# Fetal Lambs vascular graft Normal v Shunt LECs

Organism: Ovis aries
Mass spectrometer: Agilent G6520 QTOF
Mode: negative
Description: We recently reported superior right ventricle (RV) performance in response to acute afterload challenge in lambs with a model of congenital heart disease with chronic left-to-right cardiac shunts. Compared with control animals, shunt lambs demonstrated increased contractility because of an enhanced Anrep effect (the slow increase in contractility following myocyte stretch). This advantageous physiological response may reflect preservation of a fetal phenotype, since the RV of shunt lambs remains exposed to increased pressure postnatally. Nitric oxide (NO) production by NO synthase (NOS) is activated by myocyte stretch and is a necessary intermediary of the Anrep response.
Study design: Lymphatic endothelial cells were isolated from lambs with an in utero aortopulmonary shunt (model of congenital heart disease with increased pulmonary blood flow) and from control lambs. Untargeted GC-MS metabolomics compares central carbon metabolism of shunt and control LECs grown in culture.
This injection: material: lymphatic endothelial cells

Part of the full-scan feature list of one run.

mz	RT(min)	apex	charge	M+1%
821.581	2.68	2.9e3	-	-
277.197	2.68	2.0e3	-	-
849.624	2.68	1.9e3	-	-
848.608	2.68	1.8e3	-	-
826.560	2.68	1.8e3	-	-
853.593	2.68	1.7e3	-	-
855.601	2.68	1.6e3	1	84
616.470	2.68	1.6e3	-	-
297.240	2.68	1.5e3	-	-
286.978	2.68	1.4e3	-	-
804.578	2.69	4.0e3	-	-
1031.978	2.69	3.5e3	1	43
866.581	2.69	2.8e3	-	-
855.978	2.69	2.6e3	-	-
840.571	2.69	2.4e3	1	60
875.651	2.69	2.4e3	1	59
867.595	2.69	1.9e3	-	-
978.978	2.69	1.6e3	-	-
727.992	2.69	1.5e3	-	-
925.664	2.69	1.4e3	-	-
923.646	2.69	1.3e3	-	-
802.564	2.69	1.3e3	-	-
867.010	2.69	1.3e3	-	-
788.530	2.71	4.9e3	-	-
819.619	2.71	3.7e3	-	-
194.877	2.71	2.5e3	-	-
816.584	2.71	1.8e3	-	-
759.565	2.71	1.5e3	-	-
611.403	2.71	1.4e3	-	-
744.550	2.73	4.1e3	1	48
763.559	2.73	3.8e3	-	-
760.532	2.73	3.3e3	-	-
720.497	2.73	2.4e3	1	39
734.515	2.73	1.7e3	-	-
714.538	2.74	2.2e3	1	44
698.514	2.74	1.7e3	-	-
740.535	2.74	1.4e3	1	68
263.036	2.76	2.9e3	-	-
243.968	2.76	1.3e3	-	-
212.085	2.78	1.6e3	-	-
283.159	2.79	1.3e3	-	-
241.080	2.81	1.5e3	-	-
256.235	2.83	2.5e3	-	-
125.027	2.83	1.4e3	-	-
121.040	2.84	1.4e3	-	-
254.902	2.84	1.3e3	-	-
202.028	2.84	1.3e3	-	-
857.529	2.86	1.5e3	1	60
833.533	2.88	2.0e3	1	54
859.550	2.88	1.8e3	1	56
489.278	2.88	1.7e3	-	-
851.583	2.88	1.4e3	1	53
831.518	2.88	1.3e3	1	58
809.533	2.89	1.6e3	1	51
835.547	2.89	1.6e3	1	54
791.495	2.91	2.3e3	-	-
807.519	2.91	1.8e3	-	-
285.120	2.93	1.7e3	-	-
438.854	2.93	1.3e3	-	-
473.277	2.94	3.1e3	1	33
412.839	2.94	1.4e3	-	-
801.565	2.94	1.4e3	1	53
396.235	2.94	1.3e3	-	-
335.226	2.96	4.8e3	1	26
395.245	2.96	4.1e3	-	-
769.502	2.96	3.4e3	1	48
527.310	2.96	1.8e3	-	-
252.903	2.96	1.5e3	-	-
187.009	2.96	1.4e3	-	-
351.221	2.98	4.8e3	-	-
381.231	2.98	4.1e3	1	25
425.256	2.98	2.7e3	-	-
439.272	2.98	2.3e3	1	30
458.187	2.98	2.0e3	1	37
483.298	2.98	1.5e3	-	-
337.206	2.99	4.8e3	-	-
524.277	2.99	4.7e3	-	-
526.292	2.99	4.1e3	-	-
528.310	2.99	2.2e3	-	-
759.520	2.99	1.8e3	1	59
469.281	2.99	1.3e3	-	-
217.011	3.01	4.6e3	-	-
377.236	3.01	3.7e3	-	-
132.092	3.01	1.7e3	-	-
455.262	3.01	1.5e3	-	-
269.242	3.01	1.4e3	-	-
367.215	3.03	4.0e3	1	26
745.504	3.03	3.8e3	-	-
323.191	3.03	3.7e3	1	19
411.244	3.03	2.1e3	-	-
172.957	3.03	1.4e3	-	-
441.251	3.03	1.3e3	-	-
423.417	3.03	1.3e3	-	-
480.307	3.04	4.2e3	-	-
353.203	3.04	3.3e3	-	-
397.224	3.04	2.1e3	-	-
299.139	3.04	2.0e3	-	-
525.280	3.04	1.8e3	-	-
302.988	3.06	2.3e3	-	-
395.388	3.08	3.6e3	1	32
285.116	3.08	2.1e3	-	-
493.322	3.08	1.9e3	-	-
295.126	3.09	2.7e3	-	-
304.988	3.09	1.6e3	-	-
481.314	3.09	1.5e3	-	-
439.377	3.09	1.4e3	-	-
393.373	3.11	3.5e3	1	36
381.372	3.11	3.2e3	1	35
425.363	3.11	1.7e3	-	-
70.067	3.11	1.4e3	-	-
368.115	3.13	3.8e3	-	-
394.192	3.13	3.7e3	-	-
391.356	3.13	2.4e3	1	42
397.331	3.13	2.1e3	-	-
411.346	3.13	1.8e3	-	-
379.357	3.13	1.7e3	-	-
351.218	3.13	1.3e3	-	-
353.341	3.14	3.7e3	1	26
458.188	3.14	2.3e3	-	-
419.256	3.14	2.1e3	-	-
397.335	3.14	1.9e3	-	-
183.011	3.14	1.8e3	-	-
408.207	3.14	1.6e3	-	-
370.123	3.14	1.5e3	-	-
360.140	3.16	3.3e3	-	-
351.325	3.16	2.8e3	-	-
341.267	3.16	2.6e3	1	36
305.219	3.16	1.9e3	-	-
149.044	3.16	1.3e3	-	-
276.945	3.16	1.3e3	-	-
390.269	3.18	3.7e3	-	-
389.340	3.18	2.6e3	-	-
369.301	3.18	2.2e3	-	-
342.161	3.18	2.0e3	-	-
383.166	3.18	1.9e3	-	-
545.406	3.18	1.3e3	-	-
412.836	3.18	1.3e3	-	-
467.302	3.19	4.0e3	1	39
388.251	3.19	3.0e3	1	33
342.157	3.19	2.3e3	-	-
313.237	3.19	1.6e3	-	-
332.128	3.19	1.4e3	-	-
335.293	3.21	4.5e3	-	-
334.281	3.21	3.6e3	-	-
362.306	3.21	1.8e3	-	-
362.236	3.21	1.7e3	-	-
275.168	3.21	1.4e3	-	-
237.115	3.21	1.3e3	-	-
323.295	3.23	2.0e3	-	-
499.366	3.23	1.5e3	-	-
202.987	3.23	1.3e3	-	-
437.255	3.24	1.5e3	-	-
223.101	3.26	2.2e3	-	-
439.267	3.26	1.5e3	-	-
463.325	3.28	3.0e3	-	-
298.280	3.28	1.3e3	-	-
296.263	3.29	2.8e3	-	-
379.250	3.29	2.2e3	-	-
509.314	3.29	1.8e3	-	-
507.296	3.29	1.7e3	-	-
511.326	3.29	1.4e3	1	41
319.261	3.31	4.2e3	1	26
914.581	3.31	2.2e3	1	38
422.324	3.31	1.7e3	-	-
254.899	3.31	1.6e3	-	-
304.987	3.31	1.6e3	-	-
909.549	3.33	4.6e3	1	51
907.531	3.33	2.3e3	-	-
1024.610	3.33	2.3e3	-	-
138.020	3.33	1.4e3	-	-
235.007	3.34	4.3e3	-	-
171.101	3.34	1.6e3	-	-
160.954	3.34	1.6e3	-	-
897.554	3.34	1.4e3	-	-
195.069	3.34	1.3e3	-	-
242.910	3.36	1.9e3	-	-
240.913	3.38	2.8e3	-	-
272.231	3.38	1.9e3	-	-
881.515	3.38	1.8e3	1	67
860.540	3.38	1.6e3	-	-
381.336	3.38	1.3e3	-	-
217.009	3.39	4.9e3	-	-
311.163	3.39	3.2e3	-	-
351.224	3.39	1.8e3	-	-
420.304	3.39	1.6e3	-	-
1025.613	3.39	1.4e3	-	-
908.535	3.39	1.3e3	-	-
859.532	3.43	4.5e3	1	39
207.137	3.43	1.7e3	-	-
302.220	3.44	4.6e3	-	-
270.147	3.44	1.8e3	-	-
229.053	3.44	1.7e3	-	-
347.257	3.44	1.6e3	-	-
835.531	3.44	1.5e3	-	-
168.066	3.46	2.0e3	-	-
535.301	3.46	1.5e3	-	-
833.517	3.46	1.4e3	1	47
166.050	3.48	2.7e3	-	-
304.984	3.48	1.5e3	-	-
235.010	3.49	4.4e3	-	-
249.184	3.49	3.6e3	-	-
251.201	3.49	3.0e3	-	-
345.243	3.49	1.7e3	-	-
278.945	3.49	1.3e3	-	-
277.215	3.51	4.9e3	-	-
254.221	3.51	4.6e3	-	-
510.293	3.51	2.4e3	-	-
399.219	3.51	1.5e3	-	-
135.971	3.51	1.3e3	-	-
244.966	3.53	3.7e3	-	-
195.138	3.54	3.1e3	-	-
395.289	3.54	2.3e3	-	-
230.995	3.54	1.5e3	-	-
157.037	3.56	4.5e3	-	-
507.273	3.56	2.1e3	-	-
394.290	3.56	1.4e3	-	-
529.258	3.59	2.4e3	-	-
482.175	3.59	1.9e3	1	40
235.003	3.61	4.0e3	-	-
235.177	3.61	1.6e3	-	-
235.036	3.63	2.5e3	-	-
213.185	3.64	4.2e3	1	15
252.904	3.64	1.7e3	-	-
223.169	3.66	2.0e3	-	-
399.217	3.66	1.6e3	-	-
115.074	3.68	2.1e3	-	-
351.127	3.68	1.9e3	-	-
270.149	3.68	1.3e3	-	-
328.142	3.69	3.0e3	-	-
235.008	3.71	4.3e3	-	-
319.229	3.71	2.6e3	-	-
121.032	3.71	1.9e3	-	-
339.111	3.71	1.4e3	-	-
210.075	3.73	3.5e3	-	-
242.079	3.73	2.3e3	-	-
193.031	3.73	2.0e3	-	-
483.291	3.73	1.4e3	-	-
143.034	3.74	2.6e3	-	-
267.164	3.74	1.8e3	-	-
305.230	3.76	1.6e3	-	-
270.151	3.76	1.5e3	-	-
222.028	3.76	1.4e3	-	-
221.153	3.78	4.7e3	-	-
185.153	3.78	4.2e3	-	-
295.227	3.78	2.7e3	-	-
200.173	3.78	1.6e3	-	-
529.263	3.78	1.6e3	-	-
201.115	3.78	1.4e3	-	-
221.154	3.79	4.3e3	-	-
236.105	3.79	3.6e3	-	-
291.197	3.79	1.5e3	-	-
887.559	3.79	1.4e3	-	-
613.393	3.81	3.4e3	1	37
482.292	3.81	2.8e3	-	-
101.024	3.81	2.5e3	-	-
220.146	3.81	2.4e3	-	-
131.035	3.81	1.4e3	-	-
276.947	3.81	1.4e3	-	-
283.027	3.81	1.3e3	-	-
366.109	3.83	5.0e3	-	-
215.033	3.84	4.8e3	-	-
410.852	3.84	1.7e3	-	-
370.124	3.84	1.6e3	-	-
285.114	3.84	1.6e3	-	-
216.925	3.84	1.3e3	-	-
368.115	3.86	4.6e3	-	-
217.010	3.86	4.4e3	-	-
193.028	3.86	2.2e3	-	-
254.919	3.86	2.1e3	-	-
373.288	3.86	1.9e3	-	-
369.265	3.86	1.4e3	-	-
269.209	3.88	4.2e3	1	24
349.002	3.88	3.4e3	-	-
207.067	3.89	4.6e3	-	-
269.212	3.89	4.0e3	1	25
315.252	3.89	1.5e3	-	-
269.045	3.89	1.3e3	-	-
311.165	3.91	2.7e3	-	-
182.074	3.91	1.6e3	-	-
131.040	3.91	1.4e3	-	-
173.109	3.91	1.4e3	-	-
370.130	3.91	1.3e3	-	-
371.280	3.93	3.9e3	-	-
201.113	3.93	1.8e3	-	-
188.990	3.93	1.5e3	-	-
319.115	3.94	1.7e3	-	-
213.014	3.94	1.5e3	-	-
304.986	3.94	1.3e3	-	-
1151.704	3.96	4.9e3	1	60
343.249	3.96	2.1e3	-	-
265.152	3.98	1.7e3	-	-
351.131	3.98	1.5e3	-	-
117.172	3.98	1.3e3	-	-
222.027	3.99	1.5e3	-	-
171.010	3.99	1.4e3	-	-
235.011	4.01	4.1e3	-	-
317.140	4.01	2.1e3	-	-
149.045	4.01	1.8e3	-	-
305.222	4.01	1.7e3	-	-
159.104	4.03	1.6e3	-	-
333.007	4.03	1.5e3	-	-
254.904	4.04	1.6e3	-	-
325.182	4.06	1.8e3	-	-
423.234	4.06	1.4e3	-	-
287.106	4.08	1.9e3	-	-
268.116	4.08	1.5e3	-	-
500.288	4.08	1.3e3	-	-
171.102	4.09	3.5e3	-	-
862.560	4.09	2.5e3	1	55
277.161	4.09	2.4e3	-	-
864.573	4.09	2.3e3	-	-
173.108	4.09	1.5e3	-	-
858.527	4.09	1.5e3	-	-
323.108	4.11	1.5e3	-	-
137.069	4.11	1.4e3	-	-
121.034	4.11	1.3e3	-	-
125.024	4.13	4.0e3	-	-
842.590	4.13	2.6e3	1	45
860.544	4.13	2.3e3	1	54
460.183	4.13	2.0e3	1	36
465.158	4.13	1.9e3	-	-
304.990	4.13	1.3e3	-	-
564.213	4.13	1.3e3	-	-
585.301	4.13	1.3e3	-	-
192.993	4.14	3.2e3	-	-
637.213	4.14	2.9e3	1	45
597.303	4.14	2.1e3	-	-
866.588	4.14	1.3e3	-	-
494.173	4.16	2.2e3	1	30
145.086	4.16	1.7e3	-	-
222.030	4.16	1.4e3	-	-
129.088	4.18	4.6e3	-	-
61.988	4.18	3.2e3	-	-
343.094	4.18	2.3e3	-	-
460.178	4.18	2.0e3	-	-
243.064	4.18	1.7e3	-	-
816.571	4.19	3.1e3	1	37
371.117	4.21	1.9e3	-	-
345.133	4.21	1.8e3	-	-
121.032	4.21	1.3e3	-	-
811.531	4.23	3.4e3	-	-
774.534	4.23	1.3e3	-	-
815.563	4.24	4.2e3	-	-
192.996	4.24	3.6e3	-	-
115.043	4.24	3.2e3	-	-
808.508	4.24	1.5e3	1	49
225.110	4.24	1.3e3	-	-
802.559	4.28	1.6e3	1	46
222.031	4.28	1.4e3	-	-
800.543	4.28	1.3e3	1	47
291.198	4.28	1.3e3	-	-
881.024	4.29	1.3e3	-	-
217.010	4.31	3.6e3	-	-
227.103	4.33	2.8e3	-	-
138.020	4.33	2.2e3	-	-
243.061	4.33	1.8e3	-	-
253.121	4.34	2.6e3	-	-
121.034	4.34	1.5e3	-	-
791.553	4.36	1.4e3	-	-
199.170	4.38	2.0e3	-	-
115.073	4.39	3.0e3	-	-
243.065	4.39	1.8e3	-	-
383.143	4.39	1.4e3	-	-
328.134	4.41	1.8e3	-	-
202.990	4.41	1.8e3	-	-
908.053	4.41	1.3e3	-	-
252.904	4.41	1.3e3	-	-
201.115	4.43	1.6e3	-	-
225.066	4.44	1.9e3	-	-
311.162	4.48	1.5e3	-	-
366.111	4.48	1.4e3	-	-
210.075	4.51	1.5e3	-	-
74.025	4.53	2.5e3	-	-
202.110	4.53	1.7e3	-	-
331.127	4.54	2.1e3	-	-
192.997	4.56	3.8e3	-	-
243.061	4.56	1.5e3	-	-
242.010	4.56	1.3e3	-	-
448.305	4.59	3.7e3	1	35
227.201	4.59	1.6e3	-	-
183.047	4.59	1.4e3	-	-
328.139	4.61	1.7e3	-	-
342.150	4.63	2.2e3	-	-
214.048	4.63	1.3e3	-	-
204.077	4.64	1.8e3	-	-
228.161	4.66	1.9e3	-	-
298.141	4.66	1.3e3	-	-
217.006	4.68	4.0e3	-	-
152.043	4.69	1.4e3	-	-
295.124	4.73	3.7e3	-	-
241.117	4.73	1.9e3	-	-
619.289	4.73	1.4e3	-	-
202.997	4.73	1.3e3	-	-
158.082	4.74	2.1e3	-	-
458.187	4.74	1.5e3	-	-
234.042	4.76	2.8e3	-	-
184.059	4.78	4.3e3	-	-
187.113	4.78	2.0e3	-	-
129.089	4.78	1.7e3	-	-
176.041	4.79	1.4e3	-	-
